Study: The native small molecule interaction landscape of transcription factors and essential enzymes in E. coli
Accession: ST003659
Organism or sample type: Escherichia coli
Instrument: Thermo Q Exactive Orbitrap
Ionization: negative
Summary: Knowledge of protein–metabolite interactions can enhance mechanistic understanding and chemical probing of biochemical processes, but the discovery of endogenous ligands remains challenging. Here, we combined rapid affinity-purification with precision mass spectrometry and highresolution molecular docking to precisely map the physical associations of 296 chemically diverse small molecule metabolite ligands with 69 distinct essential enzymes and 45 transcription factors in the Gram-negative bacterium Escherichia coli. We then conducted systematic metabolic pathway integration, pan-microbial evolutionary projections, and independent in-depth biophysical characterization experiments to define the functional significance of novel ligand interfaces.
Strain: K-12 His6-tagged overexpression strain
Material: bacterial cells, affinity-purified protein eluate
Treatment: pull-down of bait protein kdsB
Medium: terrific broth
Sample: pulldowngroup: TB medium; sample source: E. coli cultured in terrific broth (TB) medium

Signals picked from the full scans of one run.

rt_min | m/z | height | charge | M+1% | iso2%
0.40 | 272.883 | 9.7e5 | - | - | -
0.40 | 196.902 | 2.1e5 | - | - | -
0.42 | 273.883 | 2.0e5 | - | - | -
0.55 | 118.926 | 1.4e5 | - | - | -
0.90 | 239.113 | 2.0e5 | - | - | -
0.90 | 313.150 | 1.6e5 | - | - | -
0.91 | 194.946 | 2.1e6 | - | - | -
0.91 | 133.013 | 2.0e6 | 1 | 4 | -
0.91 | 176.935 | 1.5e6 | - | - | -
0.91 | 195.810 | 1.2e6 | - | - | -
0.91 | 152.985 | 1.2e6 | - | - | -
0.91 | 132.945 | 9.4e5 | - | - | -
0.91 | 251.077 | 8.9e5 | - | - | -
0.91 | 179.055 | 8.7e5 | - | - | -
0.91 | 197.012 | 8.5e5 | - | - | -
0.91 | 322.044 | 8.3e5 | - | - | -
0.91 | 163.024 | 7.2e5 | - | - | -
0.91 | 223.082 | 6.8e5 | - | - | -
0.91 | 237.061 | 5.2e5 | - | - | -
0.91 | 174.946 | 5.2e5 | - | - | -
0.91 | 193.071 | 5.1e5 | - | - | -
0.91 | 189.039 | 5.0e5 | - | - | -
0.91 | 542.102 | 4.6e5 | - | - | -
0.91 | 177.039 | 4.4e5 | - | - | -
0.91 | 196.894 | 4.3e5 | - | - | -
0.91 | 262.068 | 4.2e5 | - | - | -
0.91 | 191.019 | 4.2e5 | - | - | -
0.91 | 203.055 | 4.1e5 | - | - | -
0.91 | 193.017 | 4.1e5 | - | - | -
0.91 | 248.052 | 4.0e5 | - | - | -
0.91 | 205.034 | 3.8e5 | - | - | -
0.91 | 219.050 | 3.8e5 | - | - | -
0.91 | 182.996 | 3.7e5 | - | - | -
0.91 | 349.127 | 3.4e5 | - | - | -
0.91 | 235.082 | 3.4e5 | - | - | -
0.91 | 175.024 | 3.2e5 | - | - | -
0.91 | 135.029 | 3.0e5 | - | - | -
0.91 | 314.905 | 2.9e5 | - | - | -
0.91 | 145.013 | 2.9e5 | - | - | -
0.91 | 201.040 | 2.9e5 | - | - | -
